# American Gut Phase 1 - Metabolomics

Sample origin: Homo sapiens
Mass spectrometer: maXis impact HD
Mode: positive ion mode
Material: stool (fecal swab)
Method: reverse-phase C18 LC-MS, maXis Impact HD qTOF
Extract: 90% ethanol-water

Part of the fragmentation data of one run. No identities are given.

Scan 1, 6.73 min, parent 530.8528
80.0554 <2> 81.0699 <3> 89.0613 <10> 90.0618 <2> 102.0694 <3> 133.0867 <15> 177.1127 <6> 243.1336 <3> 255.2340 <100> 256.2342 <19> 265.1656 <4> 320.1771 <3> 333.1817 <2> 337.2332 <2> 354.2075 <2> 360.2670 <4> 508.2768 <3> 511.3720 <3> 513.3478 <3> 513.8935 <4> 519.8636 <3> 522.8505 <3> 525.2895 <4> 527.3395 <3> 529.3320 <4> 530.8539 <10>

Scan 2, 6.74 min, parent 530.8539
89.0605 <12> 133.0853 <14> 144.0794 <3> 155.1002 <2> 166.0898 <4> 177.1119 <8> 211.2081 <4> 254.9949 <2> 255.1842 <3> 255.2321 <100> 256.2366 <22> 289.1719 <3> 293.2025 <2> 315.2193 <2> 510.3962 <2> 522.3374 <9> 529.3038 <3> 529.3344 <4> 530.8521 <8>

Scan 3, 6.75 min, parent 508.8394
89.0603 <12> 133.0867 <5> 166.0872 <3> 177.1151 <5> 188.1056 <4> 199.1259 <4> 211.2033 <7> 227.1988 <7> 228.2092 <2> 254.1420 <4> 255.2324 <100> 256.2349 <22> 447.2790 <2> 465.3416 <2> 500.3202 <3> 507.2913 <11> 508.8428 <3>

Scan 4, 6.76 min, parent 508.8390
81.0703 <2> 89.0590 <9> 124.0850 <2> 133.0878 <3> 177.1132 <3> 199.1241 <2> 211.2092 <5> 227.2008 <17> 228.2013 <2> 255.2326 <100> 256.2363 <13> 315.2171 <2> 500.3254 <6> 507.2888 <4> 508.8395 <3>

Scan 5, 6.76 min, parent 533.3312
85.1027 <2> 87.0407 <2> 89.0600 <6> 95.0844 <2> 107.0689 <2> 133.0871 <7> 155.1048 <3> 162.0068 <2> 166.0556 <3> 177.1151 <3> 211.1024 <2> 211.2038 <2> 221.1432 <3> 227.1980 <7> 255.2323 <50> 256.2358 <9> 276.1580 <2> 307.2602 <5> 359.2408 <2> 501.3843 <3> 522.3350 <3> 522.8499 <4> 523.3341 <2> 530.2999 <4> 530.8609 <3> 531.3570 <11> 531.3865 <16> 533.3307 <100>

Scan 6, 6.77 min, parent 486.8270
87.0430 <2> 89.0600 <10> 109.1014 <2> 133.0866 <10> 137.1344 <3> 166.0893 <4> 177.1151 <5> 210.1172 <4> 211.2043 <6> 232.1263 <2> 254.1405 <2> 255.2326 <100> 256.2370 <17> 333.1893 <3> 478.3088 <3> 485.3142 <4> 486.8316 <3>

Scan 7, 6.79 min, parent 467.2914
87.0434 <2> 89.0588 <7> 95.0866 <2> 97.1016 <1> 123.1183 <1> 133.0860 <9> 177.1113 <4> 193.1999 <1> 211.2070 <4> 221.1409 <1> 227.2022 <8> 255.2325 <55> 256.2340 <6> 465.2729 <2> 467.2939 <100>

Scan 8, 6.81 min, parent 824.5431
255.2334 <3> 256.2358 <2> 595.3317 <2> 820.5894 <1> 824.5430 <100>

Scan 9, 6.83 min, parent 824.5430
255.2320 <3> 256.2362 <2> 595.3320 <3> 820.5897 <2> 824.5433 <100>

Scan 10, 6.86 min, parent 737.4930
735.4872 <100> 737.4929 <10>

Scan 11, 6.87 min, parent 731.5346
89.0602 <5> 133.0861 <7> 177.1134 <3> 255.2323 <100> 256.2355 <17> 257.2383 <2> 507.2779 <3> 713.5062 <6> 714.5067 <2> 731.5349 <16>

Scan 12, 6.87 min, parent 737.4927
735.4872 <100> 737.4932 <11>

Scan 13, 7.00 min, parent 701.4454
89.0618 <1> 133.0860 <2> 142.0599 <1> 177.1144 <2> 184.0743 <7> 199.1328 <12> 200.1358 <2> 215.0887 <1> 215.1264 <9> 216.1314 <1> 227.2043 <2> 238.1619 <2> 243.1158 <1> 285.1358 <1> 375.2008 <1> 447.2169 <2> 461.2458 <2> 547.3056 <5> 563.3013 <11> 564.3165 <1> 674.4504 <1> 698.3810 <1> 698.4236 <1> 698.5063 <2> 698.9543 <1> 699.4400 <1> 699.4772 <1> 701.4459 <100>

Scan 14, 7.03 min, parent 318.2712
85.1004 <7> 95.0863 <6> 111.1153 <5> 133.0980 <7> 168.0963 <5> 181.1564 <6> 211.2153 <14> 255.2308 <100> 256.2417 <32> 257.2325 <6> 298.3142 <5>

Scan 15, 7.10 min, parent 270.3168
211.2065 <9> 228.2309 <6> 232.0139 <10> 245.9963 <6> 267.8755 <7> 270.3158 <100>

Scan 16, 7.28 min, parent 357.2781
109.0986 <12> 121.1007 <8> 123.0824 <11> 125.1317 <6> 135.1120 <12> 137.1345 <8> 146.1051 <11> 147.0771 <6> 149.1304 <8> 159.1227 <12> 167.1109 <8> 184.1425 <6> 221.1614 <14> 225.1695 <6> 243.2119 <7> 247.1391 <7> 257.2252 <11> 261.1810 <6> 265.2512 <24> 279.2786 <6> 320.2960 <6> 322.3152 <7> 333.3058 <6> 339.3003 <13> 355.2454 <8> 355.2841 <15> 355.3344 <8> 357.2745 <100>

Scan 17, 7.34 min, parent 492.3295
89.0601 <5> 133.0850 <7> 155.1027 <2> 166.0921 <5> 177.1128 <6> 188.1073 <3> 210.1156 <4> 221.1404 <3> 239.2365 <6> 283.2147 <3> 283.2634 <100> 284.2683 <14> 285.2681 <5> 307.2188 <2> 333.1801 <2> 377.2144 <2> 490.3848 <4>

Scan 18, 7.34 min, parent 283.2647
91.0532 <8> 123.1223 <7> 125.1307 <5> 128.1105 <10> 153.1258 <7> 183.1384 <6> 219.2213 <7> 237.1463 <5> 242.2762 <10> 247.2406 <6> 283.2633 <100>

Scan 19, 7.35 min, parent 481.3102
87.0445 <2> 89.0604 <16> 95.0855 <2> 133.0863 <15> 155.0978 <3> 177.1111 <5> 221.1384 <3> 239.2379 <3> 283.2633 <78> 284.2665 <19> 470.3148 <2> 481.3077 <100>

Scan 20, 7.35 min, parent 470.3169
84.0897 <2> 85.1021 <2> 87.0447 <3> 89.0589 <5> 95.0871 <3> 96.0869 <3> 97.1004 <3> 109.0998 <3> 113.1311 <3> 133.0860 <6> 166.0871 <4> 173.8250 <3> 177.1106 <10> 188.1016 <2> 232.1340 <2> 239.2403 <4> 240.2461 <2> 254.1257 <2> 283.2632 <100> 283.3252 <2> 284.2641 <23> 351.2017 <6> 377.2147 <3> 427.2671 <2> 441.2925 <3> 468.3069 <3> 468.3676 <3> 470.3202 <14>

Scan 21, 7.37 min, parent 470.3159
89.0592 <6> 109.1035 <4> 133.0866 <13> 166.0911 <2> 177.1122 <4> 188.0992 <3> 239.2361 <6> 283.2640 <100> 284.2674 <20> 351.7005 <3> 377.2122 <4> 470.3190 <7>

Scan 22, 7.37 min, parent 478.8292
87.0427 <2> 89.0605 <8> 95.0879 <3> 133.0876 <11> 177.1134 <6> 199.1664 <2> 221.1416 <3> 239.2363 <7> 254.1401 <3> 283.2645 <100> 284.2661 <14> 307.7258 <2> 470.3122 <5>

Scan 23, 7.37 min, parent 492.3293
81.0688 <3> 85.1021 <5> 89.0599 <12> 95.0878 <5> 97.1034 <3> 100.0728 <4> 109.1003 <4> 113.1344 <3> 144.0792 <3> 166.0877 <6> 177.1125 <5> 191.0710 <3> 210.1252 <3> 221.1391 <4> 239.2372 <5> 255.2265 <6> 275.2827 <3> 283.1732 <4> 283.2639 <100> 284.2652 <23> 285.2748 <4> 295.6952 <4> 375.1913 <3> 377.2124 <3> 471.2838 <5> 475.3151 <4> 485.3014 <4> 489.2946 <10>

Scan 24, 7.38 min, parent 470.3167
81.0702 <5> 83.0847 <3> 89.0611 <5> 95.0872 <6> 97.1005 <3> 99.1154 <3> 109.0988 <3> 114.1390 <2> 121.0969 <2> 133.0863 <7> 148.0853 <2> 166.0947 <6> 177.1177 <4> 188.1059 <7> 199.1227 <3> 214.2540 <2> 239.2409 <7> 240.2389 <3> 283.1645 <2> 283.2639 <100> 284.2657 <15> 333.1978 <3> 377.2154 <3> 421.2368 <3> 467.3030 <3> 470.3102 <8>

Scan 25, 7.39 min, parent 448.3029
80.0547 <2> 86.1052 <3> 95.0846 <6> 98.9835 <3> 121.1024 <2> 125.0950 <2> 133.0884 <6> 136.0764 <3> 138.1392 <3> 144.0792 <3> 165.0911 <2> 165.1591 <2> 166.0995 <2> 171.1420 <4> 177.1098 <4> 183.1780 <10> 221.1396 <4> 239.2404 <8> 261.1059 <3> 283.2638 <100> 284.2663 <15> 307.2199 <3> 327.1892 <2> 377.2111 <2> 416.3389 <2> 427.2730 <3> 433.3074 <2>

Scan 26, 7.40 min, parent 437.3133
77.1024 <2> 87.0441 <4> 89.0606 <27> 90.0652 <5> 93.0683 <2> 95.0871 <6> 98.9861 <14> 109.1099 <3> 133.0858 <33> 155.1004 <3> 171.1159 <2> 177.1089 <15> 191.1239 <3> 197.0879 <4> 199.1273 <2> 207.0549 <3> 221.1349 <4> 239.1480 <5> 239.2354 <8> 240.2379 <4> 283.1304 <3> 283.1954 <3> 283.2206 <5> 283.2628 <100> 284.2660 <22> 323.2660 <3> 434.7704 <4> 435.3060 <5>

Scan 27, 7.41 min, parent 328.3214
77.0072 <8> 81.9416 <11> 97.1035 <8> 154.9185 <5> 168.0829 <7> 177.1143 <7> 207.1292 <8> 220.1665 <10> 240.1099 <7> 246.0995 <7> 287.3157 <7> 310.3083 <15> 311.3046 <21> 326.3759 <8> 328.3264 <100>

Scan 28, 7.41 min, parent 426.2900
83.0836 <6> 85.1027 <8> 89.0595 <6> 95.0843 <12> 96.0903 <6> 97.0993 <7> 106.0609 <6> 109.0994 <7> 123.1193 <5> 130.9989 <7> 133.0827 <9> 135.1262 <10> 166.0905 <14> 182.1045 <6> 188.1041 <9> 200.1332 <6> 222.2266 <6> 223.1485 <6> 239.2377 <21> 283.2646 <100> 284.2696 <58> 285.2743 <13> 289.1549 <6> 347.1928 <6> 383.3419 <10> 384.1504 <6> 386.0662 <8> 410.3029 <11>

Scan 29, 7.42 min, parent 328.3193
83.0848 <13> 95.0843 <6> 235.1959 <7> 239.2293 <8> 311.2991 <12> 326.3797 <19> 328.3209 <100>

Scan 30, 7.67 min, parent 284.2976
84.0525 <11> 85.1040 <11> 114.0912 <12> 116.9749 <12> 135.1141 <11> 137.1336 <13> 139.1105 <12> 157.1226 <10> 181.8798 <11> 185.1479 <9> 203.1819 <9> 213.9169 <11> 247.2410 <7> 249.1459 <13> 268.2911 <9> 282.2787 <10> 284.2941 <100>

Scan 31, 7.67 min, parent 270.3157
85.0643 <6> 104.9520 <4> 125.1340 <5> 173.1420 <9> 188.0896 <5> 239.8998 <4> 249.1744 <4> 270.3195 <100>

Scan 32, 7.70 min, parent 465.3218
89.0622 <21> 95.0843 <11> 117.0973 <12> 133.1082 <9> 150.1348 <8> 160.0791 <13> 165.0891 <9> 166.0911 <14> 167.0652 <12> 177.1174 <8> 199.1293 <10> 201.1221 <9> 206.2007 <10> 211.1397 <12> 223.2325 <16> 227.1826 <12> 229.0034 <8> 255.2331 <23> 283.2628 <18> 299.0793 <10> 385.2613 <12> 405.2953 <30> 421.3452 <9> 427.1464 <8> 427.3043 <11> 445.3691 <9> 461.0899 <10> 465.3166 <100>

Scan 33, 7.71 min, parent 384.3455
85.1021 <2> 92.9936 <3> 98.1092 <2> 100.0783 <5> 111.1229 <3> 120.0710 <3> 121.1019 <5> 123.1171 <3> 125.0975 <3> 128.1061 <6> 135.0835 <3> 142.1200 <4> 146.1059 <3> 153.1663 <2> 163.1463 <2> 177.1642 <5> 184.1712 <3> 198.1872 <2> 199.2052 <3> 200.2108 <2> 291.7599 <4> 297.3297 <3> 303.2987 <3> 321.3140 <6> 338.2963 <6> 338.3412 <100> 339.3428 <24> 364.3290 <3>

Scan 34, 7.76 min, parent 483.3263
122.0423 <7> 169.1005 <9> 175.1481 <7> 188.0996 <7> 199.1736 <7> 282.9640 <8> 288.2747 <6> 301.2957 <5> 310.2656 <6> 314.1701 <5> 325.2664 <11> 346.3211 <5> 367.1964 <9> 439.2261 <11> 453.3123 <6> 481.2725 <6> 481.3032 <8> 481.3522 <100> 483.3295 <53>

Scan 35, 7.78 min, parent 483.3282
89.0602 <3> 144.0966 <3> 144.9600 <3> 167.1556 <3> 175.1311 <4> 177.1367 <6> 182.0985 <3> 209.8363 <5> 227.2042 <6> 273.1357 <3> 288.1292 <3> 304.3034 <4> 339.1810 <4> 373.7194 <3> 383.0932 <3> 386.1578 <3> 411.2110 <4> 412.6630 <3> 420.3191 <3> 441.2081 <3> 441.2359 <3> 464.2717 <3> 465.3009 <6> 480.5017 <4> 481.2653 <5> 481.3531 <100> 481.5551 <4> 483.3277 <65>

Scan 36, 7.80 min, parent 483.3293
85.1015 <6> 93.0683 <4> 97.1008 <4> 119.0838 <6> 125.0314 <6> 135.1157 <6> 147.1110 <5> 156.9581 <6> 194.1219 <4> 195.0791 <5> 206.1179 <6> 227.1985 <5> 263.2015 <4> 283.2660 <5> 300.2590 <4> 301.2982 <4> 303.3015 <5> 316.3109 <7> 330.1620 <4> 349.3781 <5> 403.1254 <5> 415.2609 <5> 447.3726 <4> 460.2421 <4> 462.4373 <4> 466.9637 <7> 479.3860 <6> 481.3474 <100>

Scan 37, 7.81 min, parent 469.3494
109.1029 <6> 111.1180 <8> 119.0826 <6> 123.1175 <9> 161.0793 <7> 171.0185 <9> 173.1355 <9> 188.0835 <9> 201.1538 <6> 205.1033 <10> 206.0853 <7> 213.1656 <10> 227.1423 <10> 289.2873 <7> 291.1688 <6> 299.0726 <8> 303.1458 <9> 304.2752 <13> 349.2930 <7> 362.9675 <11> 377.2220 <11> 405.3129 <11> 466.2894 <15> 467.2621 <6> 467.3329 <18> 467.5206 <6> 467.5507 <7> 469.3534 <100>

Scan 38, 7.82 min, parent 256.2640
83.0857 <4> 119.0817 <3> 154.0203 <4> 231.8456 <3> 256.2653 <100>

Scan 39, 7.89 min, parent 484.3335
81.0719 <3> 89.0654 <4> 95.0862 <7> 109.1005 <3> 133.0869 <6> 150.1164 <4> 173.1599 <4> 175.0965 <3> 177.1095 <6> 183.1777 <3> 188.1032 <12> 201.1772 <3> 232.1328 <3> 243.1597 <3> 264.1394 <4> 267.2264 <3> 267.2674 <8> 283.2601 <3> 311.2195 <3> 311.2958 <100> 312.2969 <18> 313.2762 <3> 351.1979 <3> 366.6703 <3> 481.3567 <5> 481.5690 <3> 482.0836 <3> 482.4001 <3>

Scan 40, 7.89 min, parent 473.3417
81.0725 <3> 87.0453 <8> 89.0604 <20> 90.0649 <2> 95.0841 <3> 111.1137 <2> 131.0715 <2> 133.0852 <23> 134.0863 <3> 143.1063 <3> 155.1041 <3> 171.1390 <5> 177.1126 <18> 178.1162 <6> 221.1418 <7> 227.1995 <4> 267.2669 <2> 307.2718 <2> 309.1975 <3> 311.2953 <100> 312.2987 <16> 313.3010 <6> 397.2567 <3> 438.1793 <2> 470.3507 <8> 471.3266 <12>

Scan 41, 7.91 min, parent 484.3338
83.0861 <2> 89.0597 <7> 95.0854 <3> 97.1007 <6> 109.1016 <4> 111.1181 <2> 115.1115 <2> 124.0818 <2> 133.0867 <12> 135.1178 <2> 144.0825 <3> 166.0893 <6> 177.1113 <6> 188.1020 <2> 232.1280 <2> 267.2715 <8> 311.2951 <100> 312.2975 <18> 313.3062 <4> 351.2053 <2> 353.2036 <2> 481.3593 <3>

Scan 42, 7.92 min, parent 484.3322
83.0856 <2> 89.0608 <10> 95.0856 <2> 97.0996 <2> 133.0847 <10> 144.0779 <4> 166.0898 <2> 177.1083 <4> 188.1048 <5> 210.1205 <3> 249.2543 <2> 267.2676 <4> 311.2951 <100> 312.2989 <27> 313.3048 <2> 351.2069 <2> 437.2313 <2>

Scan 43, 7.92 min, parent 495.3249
87.0417 <3> 89.0603 <12> 95.0871 <2> 133.0868 <18> 177.1123 <7> 199.1247 <2> 221.1423 <3> 268.2672 <2> 311.2574 <4> 311.2953 <90> 312.2991 <21> 495.3241 <100>

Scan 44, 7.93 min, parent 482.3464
81.0717 <2> 85.1010 <2> 87.0448 <3> 89.0592 <5> 95.0856 <4> 111.1184 <3> 125.1358 <3> 133.0825 <9> 144.0757 <3> 166.0904 <2> 177.1139 <6> 188.1001 <4> 267.2643 <4> 268.2691 <2> 311.2948 <100> 312.2976 <20> 313.2962 <3> 321.2362 <2> 351.2041 <2> 377.2164 <4> 439.3517 <2> 463.4075 <3> 471.3165 <2> 480.2924 <3>

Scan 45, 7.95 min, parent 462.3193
81.0707 <3> 89.0606 <21> 97.0987 <5> 98.1053 <4> 98.9815 <3> 109.1011 <3> 113.1314 <3> 131.0841 <4> 133.0881 <12> 141.1668 <5> 166.0937 <5> 188.1060 <5> 221.1423 <3> 225.0617 <3> 225.1655 <3> 239.1494 <10> 245.1532 <4> 250.2575 <3> 267.2688 <7> 268.2685 <4> 283.2534 <4> 284.2634 <4> 311.2958 <100> 312.3022 <19> 313.2859 <5> 358.2729 <3> 421.2530 <6> 460.4312 <5>

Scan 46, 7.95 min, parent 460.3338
81.0715 <6> 83.0868 <7> 85.0996 <6> 87.0469 <5> 89.0632 <7> 109.0673 <6> 123.1138 <5> 133.0894 <13> 141.1635 <7> 152.1007 <5> 163.1448 <5> 201.1614 <5> 221.1377 <7> 225.2566 <4> 229.1193 <6> 236.0551 <6> 267.2650 <16> 268.2721 <4> 271.1478 <6> 284.2695 <7> 311.2937 <100> 312.2995 <11> 339.0561 <7> 345.1703 <6> 402.2473 <7> 444.4207 <6> 458.2827 <7> 458.3385 <4>

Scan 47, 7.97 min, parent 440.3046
87.0430 <23> 89.0611 <16> 95.0848 <18> 99.1153 <18> 123.1143 <9> 128.0706 <12> 131.0722 <18> 136.1166 <13> 149.1301 <10> 243.2923 <13> 250.2617 <9> 267.2718 <10> 271.2480 <11> 311.2912 <34> 312.2473 <13> 312.2922 <12> 333.1786 <19> 391.3380 <13> 438.5095 <100>

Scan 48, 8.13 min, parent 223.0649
149.1373 <34> 153.1521 <31> 155.9732 <25> 156.9801 <26> 178.9656 <15> 182.9621 <20> 191.0051 <13> 196.9691 <23> 200.9713 <18> 207.0368 <64> 208.0339 <17> 209.0129 <39> 223.0648 <100>

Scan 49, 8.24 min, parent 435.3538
85.0994 <3> 98.9839 <100> 116.9976 <3> 152.1067 <2> 166.9854 <4> 183.0031 <4> 193.1107 <3> 197.0139 <6> 198.9845 <3> 213.0114 <5> 215.9955 <3> 232.0007 <2> 268.1797 <5> 294.0486 <3> 297.0945 <3> 311.2958 <4> 318.0753 <3> 322.0611 <3> 343.1635 <2> 431.4399 <4> 433.3010 <11>

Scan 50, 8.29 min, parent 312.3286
97.1010 <7> 141.1261 <6> 151.1488 <5> 243.2117 <9> 268.0930 <5> 279.2527 <5> 312.3241 <100>

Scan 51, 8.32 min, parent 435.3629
85.1027 <2> 98.9848 <100> 113.0588 <4> 115.0750 <4> 116.9958 <15> 121.0302 <4> 177.1590 <2> 181.9826 <2> 197.0131 <4> 213.0056 <3> 214.0054 <6> 223.1472 <4> 229.0021 <4> 238.2163 <3> 247.1700 <4> 262.8260 <3> 263.1013 <4> 263.8055 <3> 267.1770 <6> 281.1436 <3> 283.0841 <4> 285.1605 <3> 317.2067 <4> 329.1956 <3> 344.1224 <4> 351.2296 <4> 415.3563 <3> 433.3078 <6>
